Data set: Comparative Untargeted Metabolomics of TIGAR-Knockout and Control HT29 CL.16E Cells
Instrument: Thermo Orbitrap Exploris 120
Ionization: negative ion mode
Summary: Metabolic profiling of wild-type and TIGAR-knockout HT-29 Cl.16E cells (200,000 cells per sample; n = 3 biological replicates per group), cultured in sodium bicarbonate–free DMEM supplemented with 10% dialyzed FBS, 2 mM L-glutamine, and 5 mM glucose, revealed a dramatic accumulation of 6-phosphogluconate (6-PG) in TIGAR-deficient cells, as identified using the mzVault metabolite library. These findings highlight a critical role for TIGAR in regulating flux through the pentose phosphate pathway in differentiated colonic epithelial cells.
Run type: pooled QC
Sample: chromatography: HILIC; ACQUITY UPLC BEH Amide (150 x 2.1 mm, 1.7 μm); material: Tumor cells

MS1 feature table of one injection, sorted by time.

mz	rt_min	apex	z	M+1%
436.2832	1.38	1.4e5	-	-
507.0072	1.38	1.4e5	-	-
474.2609	1.38	1.3e5	-	-
718.4816	1.39	5.6e5	-	-
398.2907	1.39	4.8e5	-	-
482.1500	1.39	4.8e5	-	-
794.4262	1.39	4.8e5	-	-
571.3490	1.39	4.6e5	-	-
473.1452	1.39	4.5e5	-	-
405.1682	1.39	4.4e5	-	-
553.2776	1.39	4.2e5	-	-
766.3966	1.39	4.1e5	-	-
491.3220	1.39	3.9e5	-	-
796.4401	1.39	3.6e5	-	-
402.1432	1.39	3.4e5	-	-
517.3387	1.39	3.3e5	-	-
643.4341	1.39	3.0e5	-	-
667.3686	1.39	2.8e5	-	-
758.3387	1.39	2.7e5	-	-
425.1036	1.39	2.7e5	-	-
391.2332	1.39	2.5e5	-	-
541.3192	1.39	1.9e5	-	-
534.3215	1.39	1.7e5	-	-
436.9697	1.39	1.6e5	-	-
617.3646	1.39	1.3e5	-	-
692.4651	1.39	7.4e5	-	-
393.0441	1.39	6.2e5	-	-
728.5232	1.39	5.9e5	-	-
827.4171	1.39	5.5e5	1	53
710.4764	1.39	4.8e5	1	51
411.0879	1.39	4.2e5	-	-
873.5480	1.39	3.9e5	-	-
519.3542	1.39	3.3e5	-	-
830.4875	1.39	3.2e5	-	-
632.3929	1.39	3.2e5	-	-
671.4650	1.39	3.1e5	-	-
485.3034	1.39	2.8e5	-	-
557.3340	1.39	2.7e5	-	-
645.4476	1.39	2.5e5	-	-
488.0913	1.39	2.4e5	-	-
